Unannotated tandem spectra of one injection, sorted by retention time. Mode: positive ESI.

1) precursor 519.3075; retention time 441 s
133.094   38% / 191.783   36% / 243.138   30%
279.267   41% / 291.094   31% / 481.396   32%
516.386   48% / 516.448   41% / 517.386   43%
519.303   100%

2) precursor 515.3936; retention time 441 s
97.108   28% / 138.142   25% / 163.109   23%
239.245   23% / 257.242   26% / 301.211   27%
307.199   23% / 482.300   25% / 513.350   23%
515.387   100%

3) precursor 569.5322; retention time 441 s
200.039   51% / 203.060   38% / 219.173   83%
263.143   47% / 272.342   39% / 302.989   38%
336.930   40% / 348.213   46% / 454.286   39%
569.529   100%

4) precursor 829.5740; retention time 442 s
447.049   23% / 496.292   45% / 608.417   23%
688.439   25% / 715.412   23% / 755.496   100%
756.504   85% / 757.486   26% / 773.502   23%
829.573   43%

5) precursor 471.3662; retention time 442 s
147.110   11% / 184.889   9% / 226.880   8%
250.063   69% / 305.683   9% / 306.124   100%
307.124   15% / 362.187   92% / 363.189   11%
471.364   50%

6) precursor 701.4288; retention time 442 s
113.026   34% / 226.949   42% / 227.125   39%
229.149   42% / 244.140   35% / 284.171   38%
496.305   40% / 589.302   53% / 645.365   100%
647.398   38%

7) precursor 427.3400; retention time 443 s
133.018   19% / 145.098   22% / 147.092   22%
176.108   22% / 178.121   22% / 190.089   25%
311.304   32% / 384.404   18% / 425.316   19%
427.339   100%

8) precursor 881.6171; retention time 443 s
129.987   59% / 220.170   54% / 335.109   60%
376.238   55% / 393.270   53% / 408.190   54%
496.292   100% / 497.292   81% / 499.390   61%
587.413   57%

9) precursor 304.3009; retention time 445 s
91.054   91% / 157.111   65% / 175.148   52%
189.124   52% / 198.859   47% / 212.237   100%
221.101   47% / 224.876   49% / 275.141   62%
285.165   58%

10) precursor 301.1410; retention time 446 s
91.057   57% / 91.927   71% / 122.101   55%
167.088   63% / 212.240   60% / 224.112   54%
229.101   60% / 230.157   100% / 246.185   76%
255.193   67%

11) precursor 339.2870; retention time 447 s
80.077   64% / 109.099   100% / 111.077   57%
126.951   64% / 148.025   81% / 174.086   63%
204.819   76% / 212.150   57% / 254.018   67%
339.286   100%

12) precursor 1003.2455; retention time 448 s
228.068   23% / 283.043   17% / 300.067   25%
355.075   21% / 356.066   21% / 357.079   20%
360.017   22% / 431.087   25% / 685.425   24%
1003.245   100%

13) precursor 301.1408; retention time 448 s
91.059   46% / 185.119   64% / 186.133   64%
198.129   53% / 199.137   83% / 212.158   54%
212.238   100% / 246.178   68% / 286.220   46%
292.171   49%

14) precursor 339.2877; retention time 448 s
106.065   82% / 109.101   73% / 111.121   73%
149.134   76% / 178.127   87% / 214.166   94%
233.219   71% / 254.183   71% / 296.141   100%
339.292   89%

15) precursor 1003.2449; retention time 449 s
227.042   27% / 268.008   35% / 300.065   28%
339.280   46% / 340.284   40% / 355.068   32%
356.066   29% / 429.081   39% / 785.323   27%
1003.241   100%

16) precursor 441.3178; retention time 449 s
132.995   16% / 145.086   21% / 147.121   21%
155.114   17% / 190.968   15% / 191.182   19%
309.320   15% / 439.110   17% / 439.456   18%
441.316   100%

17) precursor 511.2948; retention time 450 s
97.067   19% / 173.087   14% / 196.118   14%
229.156   26% / 254.250   17% / 261.190   15%
275.118   30% / 276.124   30% / 295.258   14%
511.296   100%

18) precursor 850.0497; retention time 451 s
183.085   34% / 185.111   30% / 186.098   37%
217.101   32% / 307.105   32% / 460.979   35%
519.257   41% / 552.152   30% / 808.003   100%
809.008   54%

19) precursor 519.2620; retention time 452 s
251.129   5% / 334.749   4% / 364.175   4%
385.232   4% / 407.997   5% / 480.065   4%
503.218   4% / 503.255   6% / 517.352   5%
519.259   100%

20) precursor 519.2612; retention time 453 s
251.138   3% / 288.245   2% / 307.112   3%
363.174   4% / 479.267   11% / 480.266   5%
481.277   4% / 517.367   2% / 517.417   2%
519.262   100%

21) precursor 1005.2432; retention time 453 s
242.083   18% / 404.115   17% / 424.167   16%
509.381   18% / 519.263   22% / 547.505   15%
551.316   15% / 907.736   20% / 1003.248   99%
1005.245   100%

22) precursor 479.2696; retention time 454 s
147.122   4% / 175.014   3% / 176.021   3%
251.047   13% / 252.052   9% / 253.056   7%
307.106   5% / 308.116   6% / 364.177   6%
479.267   100%

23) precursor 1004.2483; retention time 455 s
225.159   16% / 283.266   16% / 284.049   16%
296.189   17% / 340.193   15% / 356.073   23%
480.274   15% / 520.255   20% / 550.381   14%
1004.248   100%

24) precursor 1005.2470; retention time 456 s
341.302   11% / 345.011   11% / 356.085   12%
357.083   12% / 358.056   11% / 495.271   14%
511.224   13% / 519.247   17% / 1003.241   76%
1005.246   100%

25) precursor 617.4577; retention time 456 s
150.135   30% / 210.186   29% / 346.373   25%
441.093   34% / 461.128   31% / 497.278   39%
498.291   39% / 519.288   31% / 577.432   28%
617.459   100%

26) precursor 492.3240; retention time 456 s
81.911   24% / 113.918   18% / 150.096   20%
177.172   20% / 193.160   18% / 250.717   19%
251.050   48% / 252.049   25% / 307.112   100%
363.174   42%

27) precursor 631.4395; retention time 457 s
158.107   34% / 185.089   26% / 252.049   27%
342.021   25% / 517.181   24% / 520.248   25%
546.443   25% / 628.407   25% / 629.500   25%
631.444   100%

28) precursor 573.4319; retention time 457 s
208.047   21% / 236.118   20% / 257.105   18%
308.890   20% / 381.223   18% / 390.386   22%
417.190   20% / 479.546   19% / 519.256   34%
573.433   100%

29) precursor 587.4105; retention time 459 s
221.169   17% / 255.718   21% / 324.218   20%
363.171   17% / 380.282   17% / 487.129   17%
519.257   78% / 521.264   18% / 547.392   20%
587.409   100%

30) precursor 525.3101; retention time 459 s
135.079   14% / 229.150   21% / 275.117   100%
285.148   13% / 289.202   13% / 320.224   13%
357.149   13% / 417.337   14% / 482.285   17%
525.304   53%

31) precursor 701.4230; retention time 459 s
107.965   25% / 366.176   28% / 519.243   27%
535.214   26% / 645.376   39% / 698.419   27%
698.474   43% / 699.410   66% / 699.450   39%
701.427   100%

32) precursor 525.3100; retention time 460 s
73.898   20% / 135.123   17% / 229.161   34%
230.175   23% / 271.125   18% / 275.116   53%
276.120   27% / 481.285   23% / 523.797   21%
525.303   100%

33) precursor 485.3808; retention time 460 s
57.927   14% / 117.144   13% / 148.076   14%
159.073   15% / 216.863   12% / 225.025   14%
233.128   14% / 407.282   12% / 483.374   38%
485.376   100%

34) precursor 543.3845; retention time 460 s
105.071   12% / 171.121   14% / 252.868   11%
293.193   11% / 361.344   11% / 506.474   13%
540.352   11% / 541.451   26% / 541.838   13%
543.385   100%

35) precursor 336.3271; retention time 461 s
99.054   41% / 109.100   87% / 111.085   100%
119.083   38% / 121.102   49% / 128.143   42%
175.148   43% / 225.889   41% / 296.230   42%
321.208   44%

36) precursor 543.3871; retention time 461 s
148.984   11% / 159.115   11% / 170.985   10%
283.239   10% / 338.100   9% / 455.335   12%
499.391   18% / 505.346   15% / 541.438   15%
543.388   100%

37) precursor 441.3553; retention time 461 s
90.977   18% / 147.117   17% / 211.105   18%
230.072   18% / 253.169   19% / 353.187   20%
382.094   18% / 385.956   21% / 439.431   28%
441.358   100%

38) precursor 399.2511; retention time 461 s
173.139   36% / 175.146   41% / 196.815   40%
208.043   44% / 220.011   38% / 243.180   36%
311.312   40% / 326.135   44% / 341.181   36%
397.329   100%

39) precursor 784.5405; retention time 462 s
122.097   100% / 123.096   18% / 124.087   26%
455.785   11% / 495.262   25% / 519.265   25%
551.321   12% / 607.384   23% / 664.458   11%
685.444   19%

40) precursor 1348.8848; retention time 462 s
665.461   3% / 679.581   3% / 685.347   3%
685.435   100% / 685.880   3% / 686.437   52%
686.584   3% / 687.443   25% / 688.447   3%
689.423   3%

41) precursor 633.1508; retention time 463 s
225.039   18% / 226.951   18% / 227.039   18%
266.992   20% / 268.996   22% / 283.045   18%
355.069   25% / 357.073   22% / 631.402   46%
633.153   100%

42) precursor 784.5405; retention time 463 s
107.075   8% / 122.097   100% / 123.096   17%
124.085   14% / 468.122   7% / 495.262   25%
551.339   9% / 607.386   14% / 608.395   9%
686.432   10%

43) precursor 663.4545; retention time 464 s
327.077   22% / 383.141   48% / 384.142   12%
439.201   56% / 440.207   14% / 495.264   100%
496.268   30% / 551.325   49% / 552.332   19%
607.388   13%

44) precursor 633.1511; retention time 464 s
197.100   26% / 213.137   27% / 229.188   25%
285.010   30% / 299.066   32% / 302.048   31%
519.247   26% / 525.744   28% / 631.416   79%
633.149   100%

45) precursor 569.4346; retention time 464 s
142.079   42% / 157.103   89% / 163.109   71%
198.895   55% / 203.145   44% / 219.171   57%
307.209   55% / 308.198   51% / 363.265   100%
569.437   74%

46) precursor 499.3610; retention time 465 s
143.079   16% / 161.095   18% / 164.048   18%
217.159   19% / 232.114   19% / 243.149   20%
305.200   17% / 414.341   19% / 441.216   23%
499.354   100%

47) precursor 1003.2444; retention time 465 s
341.263   37% / 355.071   28% / 359.025   29%
439.210   36% / 495.266   35% / 552.326   23%
607.380   30% / 685.423   24% / 686.439   26%
1003.246   100%

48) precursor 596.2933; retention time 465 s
208.892   5% / 255.878   3% / 267.998   4%
299.053   3% / 388.999   4% / 441.236   6%
497.282   13% / 498.274   4% / 589.113   5%
596.293   100%

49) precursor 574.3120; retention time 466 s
116.017   100% / 305.075   46% / 347.177   40%
361.137   64% / 389.127   39% / 431.148   48%
445.193   40% / 446.203   56% / 487.202   49%
543.269   64%

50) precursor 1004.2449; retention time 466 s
341.024   21% / 357.064   18% / 371.102   28%
372.115   19% / 495.249   18% / 496.266   29%
663.452   18% / 665.443   20% / 685.427   28%
1004.239   100%

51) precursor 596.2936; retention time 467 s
114.097   20% / 280.892   22% / 362.336   18%
441.219   19% / 471.940   22% / 497.279   23%
498.274   18% / 518.354   24% / 594.686   20%
596.292   100%

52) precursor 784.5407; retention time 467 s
106.063   8% / 107.071   12% / 122.097   100%
123.098   16% / 124.090   35% / 125.086   9%
495.257   11% / 551.328   14% / 607.383   14%
663.451   7%

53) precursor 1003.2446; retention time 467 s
223.062   21% / 281.049   17% / 341.022   21%
355.073   42% / 356.071   20% / 495.278   20%
496.268   19% / 664.450   21% / 685.438   23%
1003.238   100%

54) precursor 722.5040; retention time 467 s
439.200   11% / 495.267   19% / 496.260   10%
551.330   27% / 552.334   9% / 607.385   21%
608.388   10% / 663.442   9% / 685.433   100%
686.434   24%

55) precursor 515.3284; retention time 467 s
197.038   58% / 291.080   100% / 292.084   32%
318.790   37% / 347.140   74% / 403.201   83%
404.214   32% / 471.309   27% / 501.296   32%
513.301   29%

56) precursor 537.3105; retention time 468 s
190.882   27% / 208.045   25% / 282.279   29%
318.790   25% / 323.831   25% / 329.093   25%
333.988   26% / 495.196   25% / 522.509   31%
537.312   100%

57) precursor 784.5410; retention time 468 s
107.077   10% / 122.098   100% / 123.095   9%
124.087   34% / 439.195   9% / 495.260   20%
496.266   11% / 551.326   16% / 552.327   12%
607.392   12%

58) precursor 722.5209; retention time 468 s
383.134   11% / 439.200   15% / 495.264   13%
496.271   8% / 551.322   16% / 552.325   9%
553.322   10% / 607.386   19% / 685.432   100%
686.441   24%

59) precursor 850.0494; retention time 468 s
163.122   17% / 185.111   33% / 186.106   27%
186.127   17% / 190.145   17% / 495.261   17%
543.952   18% / 661.210   17% / 807.998   100%
809.003   22%

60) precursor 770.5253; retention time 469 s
106.081   20% / 108.082   100% / 109.076   73%
226.958   24% / 438.280   21% / 441.239   22%
495.264   42% / 685.436   61% / 686.439   27%
687.403   20%

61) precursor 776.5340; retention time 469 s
114.094   38% / 327.075   38% / 439.205   61%
495.264   89% / 496.260   42% / 551.322   100%
552.320   58% / 607.390   70% / 608.400   43%
693.984   43%

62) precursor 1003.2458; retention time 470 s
300.065   35% / 341.272   49% / 355.069   48%
495.268   46% / 496.262   26% / 551.327   48%
552.341   30% / 607.381   26% / 663.448   32%
1003.241   100%

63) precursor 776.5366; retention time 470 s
116.107   40% / 439.201   61% / 440.205   34%
495.263   73% / 496.271   100% / 551.324   67%
552.331   32% / 607.387   68% / 609.379   32%
663.462   34%

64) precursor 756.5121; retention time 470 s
94.066   52% / 100.078   18% / 242.988   17%
518.354   18% / 607.389   23% / 685.432   100%
686.439   60% / 687.448   32% / 692.435   18%
693.416   18%

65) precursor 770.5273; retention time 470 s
52.050   14% / 108.081   100% / 109.078   39%
110.058   12% / 495.265   22% / 551.339   13%
607.394   14% / 685.435   56% / 686.433   20%
727.390   13%

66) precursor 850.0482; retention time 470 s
185.110   100% / 186.131   32% / 187.122   24%
189.140   25% / 190.127   21% / 283.266   18%
685.439   75% / 686.442   48% / 808.004   41%
809.959   26%

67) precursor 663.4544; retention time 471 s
327.079   22% / 383.140   49% / 384.143   13%
439.202   59% / 440.206   20% / 495.265   100%
496.268   29% / 551.328   39% / 552.330   14%
607.387   11%

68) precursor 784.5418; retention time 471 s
106.066   4% / 122.097   100% / 123.095   21%
124.087   21% / 439.206   7% / 495.261   11%
496.265   6% / 551.328   7% / 607.391   5%
685.436   5%

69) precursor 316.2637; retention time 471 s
174.094   12% / 189.085   8% / 196.123   9%
230.153   15% / 244.166   11% / 260.058   15%
286.217   17% / 300.230   59% / 301.235   15%
316.262   100%

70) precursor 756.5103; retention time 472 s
94.065   63% / 269.087   22% / 440.213   27%
551.330   24% / 652.197   23% / 685.434   100%
686.437   49% / 687.442   23% / 691.922   27%
693.404   28%

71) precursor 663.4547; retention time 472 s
327.078   31% / 383.140   59% / 384.145   14%
439.203   70% / 440.207   22% / 495.265   100%
496.268   34% / 551.328   42% / 552.331   19%
607.389   13%

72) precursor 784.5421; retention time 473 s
107.073   8% / 122.097   100% / 123.097   17%
124.088   19% / 439.200   6% / 495.265   10%
496.275   7% / 551.329   7% / 607.383   6%
685.426   4%

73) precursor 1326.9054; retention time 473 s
439.201   13% / 495.266   77% / 496.268   35%
551.327   69% / 552.331   27% / 607.389   82%
608.391   37% / 609.394   13% / 663.452   100%
664.454   46%

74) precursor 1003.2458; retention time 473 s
339.289   34% / 355.062   40% / 439.205   49%
495.264   66% / 551.326   37% / 607.392   73%
608.389   42% / 663.443   68% / 664.457   55%
1003.246   100%

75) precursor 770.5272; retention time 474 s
87.099   16% / 98.924   18% / 108.082   100%
109.080   50% / 110.080   22% / 438.275   21%
439.203   18% / 495.274   22% / 685.429   44%
686.438   20%

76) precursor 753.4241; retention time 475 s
94.040   12% / 94.068   33% / 360.199   12%
495.272   13% / 648.442   13% / 685.433   100%
686.438   83% / 687.443   17% / 691.398   14%
692.421   16%

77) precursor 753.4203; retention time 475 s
94.065   34% / 552.186   8% / 587.091   9%
647.425   18% / 663.433   10% / 685.356   8%
685.430   100% / 686.439   35% / 687.437   12%
691.420   8%

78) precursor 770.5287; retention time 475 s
108.082   100% / 109.079   21% / 328.086   12%
414.022   13% / 439.200   18% / 495.262   17%
551.330   19% / 685.437   20% / 686.430   28%
726.384   16%

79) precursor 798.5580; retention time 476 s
119.050   9% / 133.984   9% / 136.113   100%
137.109   31% / 431.747   11% / 553.309   10%
607.389   10% / 608.399   9% / 685.435   10%
686.445   14%

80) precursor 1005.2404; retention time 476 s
338.343   82% / 339.342   56% / 341.266   95%
495.268   56% / 552.332   79% / 607.381   70%
608.374   59% / 663.453   79% / 1003.241   100%
1005.238   94%

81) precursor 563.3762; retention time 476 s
191.144   11% / 225.046   12% / 239.092   12%
334.782   11% / 359.169   12% / 414.249   11%
441.152   14% / 521.359   13% / 548.455   14%
563.374   100%

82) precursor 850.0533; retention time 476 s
185.112   99% / 186.106   46% / 187.096   55%
187.130   60% / 188.135   43% / 189.136   35%
190.121   43% / 685.437   100% / 686.431   89%
807.991   78%

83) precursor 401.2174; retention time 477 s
119.091   39% / 234.056   38% / 262.049   63%
271.103   83% / 274.083   47% / 279.813   39%
280.074   44% / 345.664   39% / 352.679   100%
354.173   49%

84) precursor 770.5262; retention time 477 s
44.946   7% / 106.100   8% / 108.081   100%
109.078   11% / 274.129   8% / 383.141   7%
495.263   7% / 663.448   8% / 685.438   14%
728.348   9%

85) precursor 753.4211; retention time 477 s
84.967   11% / 94.066   23% / 95.071   12%
347.051   11% / 536.311   11% / 685.432   100%
686.438   50% / 687.441   25% / 691.901   13%
694.904   13%

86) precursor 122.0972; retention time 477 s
106.067   100% / 106.118   8% / 107.047   30%
107.075   43% / 122.098   51%

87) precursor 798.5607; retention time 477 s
58.045   9% / 133.078   14% / 134.096   22%
135.100   12% / 136.112   100% / 137.109   38%
439.192   20% / 495.259   11% / 686.447   12%
796.557   13%

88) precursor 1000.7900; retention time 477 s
338.343   91% / 341.261   30% / 439.201   41%
495.263   93% / 496.260   37% / 551.327   89%
552.332   33% / 607.386   100% / 663.447   58%
665.471   31%

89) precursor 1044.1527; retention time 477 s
647.416   24% / 648.425   14% / 664.316   14%
691.411   57% / 691.915   100% / 692.412   57%
692.914   19% / 693.407   15% / 694.414   12%
722.367   12%

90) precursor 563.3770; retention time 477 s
194.144   17% / 282.274   24% / 348.941   23%
378.244   17% / 404.996   18% / 432.230   17%
506.837   20% / 540.485   21% / 561.388   28%
563.375   100%

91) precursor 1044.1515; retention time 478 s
383.273   16% / 647.426   39% / 664.316   22%
690.413   17% / 691.409   99% / 691.914   80%
692.412   100% / 692.912   68% / 693.419   34%
693.908   21%

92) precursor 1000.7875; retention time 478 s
285.009   39% / 338.336   32% / 341.267   50%
439.199   32% / 495.264   100% / 496.266   53%
551.331   76% / 607.386   97% / 663.454   60%
665.466   39%

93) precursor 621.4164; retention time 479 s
203.102   27% / 367.888   22% / 412.330   23%
413.273   24% / 507.554   27% / 591.027   23%
613.135   38% / 618.137   23% / 619.430   34%
621.421   100%

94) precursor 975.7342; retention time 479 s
309.125   50% / 310.132   37% / 313.227   36%
316.263   40% / 439.207   24% / 551.334   34%
657.457   24% / 663.453   23% / 685.427   42%
975.732   100%

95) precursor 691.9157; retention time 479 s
115.079   16% / 173.118   17% / 359.059   15%
439.211   20% / 549.345   17% / 598.809   17%
640.227   15% / 688.444   100% / 689.447   75%
689.521   18%

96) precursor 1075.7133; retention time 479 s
301.141   4% / 413.266   36% / 414.269   11%
415.269   3% / 685.435   100% / 686.435   45%
687.443   8% / 688.447   2%

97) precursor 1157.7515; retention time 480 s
495.300   100% / 495.370   9% / 496.304   49%
497.301   8% / 497.387   10% / 498.371   7%
499.387   8% / 685.435   97% / 686.438   34%
687.447   12%

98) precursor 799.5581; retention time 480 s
75.000   8% / 123.068   8% / 130.158   7%
134.098   9% / 136.112   100% / 137.110   33%
367.114   7% / 496.255   15% / 552.340   11%
797.715   7%

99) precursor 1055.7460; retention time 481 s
149.025   17% / 167.036   8% / 393.294   58%
394.300   18% / 495.259   6% / 685.433   100%
685.594   5% / 686.438   41% / 687.437   15%
688.448   5%

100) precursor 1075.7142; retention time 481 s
301.141   10% / 411.335   8% / 413.264   37%
413.319   7% / 414.268   10% / 415.303   10%
685.128   7% / 685.432   100% / 686.436   47%
687.437   19%

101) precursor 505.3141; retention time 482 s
70.075   40% / 108.054   40% / 150.115   37%
189.029   45% / 224.118   44% / 281.055   100%
282.944   41% / 312.282   43% / 337.124   40%
395.183   38%

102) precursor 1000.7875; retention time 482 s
337.196   23% / 341.267   28% / 439.205   37%
495.264   100% / 496.266   39% / 551.331   46%
552.323   26% / 607.389   63% / 608.400   26%
663.454   22%

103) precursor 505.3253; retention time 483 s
135.120   19% / 189.028   19% / 236.152   21%
262.791   29% / 305.273   29% / 338.115   23%
449.333   19% / 465.301   21% / 503.320   34%
505.332   100%

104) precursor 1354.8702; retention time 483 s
647.422   37% / 685.440   33% / 686.434   87%
687.442   74% / 691.412   100% / 691.914   71%
692.411   89% / 692.913   52% / 693.421   21%
693.930   21%

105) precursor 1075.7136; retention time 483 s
353.668   20% / 359.031   20% / 413.265   82%
413.318   39% / 417.312   23% / 495.270   31%
685.434   100% / 685.589   20% / 686.437   66%
687.434   31%

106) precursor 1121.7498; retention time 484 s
439.201   24% / 495.265   100% / 496.269   26%
551.328   74% / 552.332   29% / 607.391   69%
608.393   29% / 663.451   85% / 664.456   30%
665.459   14%

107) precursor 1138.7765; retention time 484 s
481.283   23% / 482.289   3% / 495.266   7%
551.328   7% / 607.390   7% / 608.387   4%
663.455   12% / 664.455   6% / 685.435   100%
686.439   26%

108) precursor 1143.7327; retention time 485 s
481.284   22% / 482.288   6% / 685.435   100%
686.437   37% / 687.443   8%

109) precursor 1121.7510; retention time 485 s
439.203   32% / 495.265   100% / 496.269   34%
551.327   71% / 552.331   28% / 607.389   73%
608.392   32% / 663.453   83% / 664.456   35%
665.458   10%

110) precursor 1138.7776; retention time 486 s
481.282   20% / 482.289   4% / 495.267   5%
551.325   8% / 607.388   7% / 608.387   3%
663.452   8% / 664.448   3% / 685.434   100%
686.439   23%

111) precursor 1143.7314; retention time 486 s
476.389   3% / 481.281   29% / 482.286   11%
483.291   4% / 608.389   3% / 664.457   3%
685.433   100% / 686.438   60% / 687.437   11%
688.437   3%

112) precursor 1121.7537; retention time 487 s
459.357   27% / 495.269   71% / 496.250   43%
496.276   34% / 551.325   33% / 552.338   35%
607.392   40% / 608.397   49% / 663.452   100%
686.430   29%

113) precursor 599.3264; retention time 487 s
180.986   7% / 213.006   7% / 286.191   6%
315.116   8% / 318.179   6% / 320.213   9%
469.673   7% / 597.374   7% / 597.456   8%
599.324   100%

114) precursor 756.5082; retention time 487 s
94.065   49% / 95.069   10% / 439.189   10%
607.394   10% / 647.422   11% / 685.432   100%
686.442   64% / 687.441   12% / 704.347   11%
710.330   9%

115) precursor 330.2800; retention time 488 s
188.105   11% / 233.183   7% / 254.158   8%
257.862   8% / 301.245   13% / 314.198   7%
314.247   61% / 315.251   13% / 328.104   7%
330.277   100%

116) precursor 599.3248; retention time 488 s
195.001   21% / 197.019   21% / 254.828   23%
312.333   22% / 354.679   21% / 514.921   21%
570.429   25% / 595.361   21% / 596.384   23%
599.320   100%

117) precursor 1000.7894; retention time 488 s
355.067   30% / 439.203   26% / 495.265   100%
496.270   47% / 551.325   81% / 552.328   29%
607.389   76% / 608.387   35% / 663.451   48%
664.456   44%

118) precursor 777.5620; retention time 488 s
114.092   19% / 116.105   14% / 439.200   14%
440.201   25% / 495.262   47% / 496.270   48%
551.324   34% / 607.384   19% / 693.990   18%
777.565   100%

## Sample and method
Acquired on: maXis
Sample: extract: methanol; dose: 10 µM; run type: standard
Data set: NIH Pharmacologically Active Library
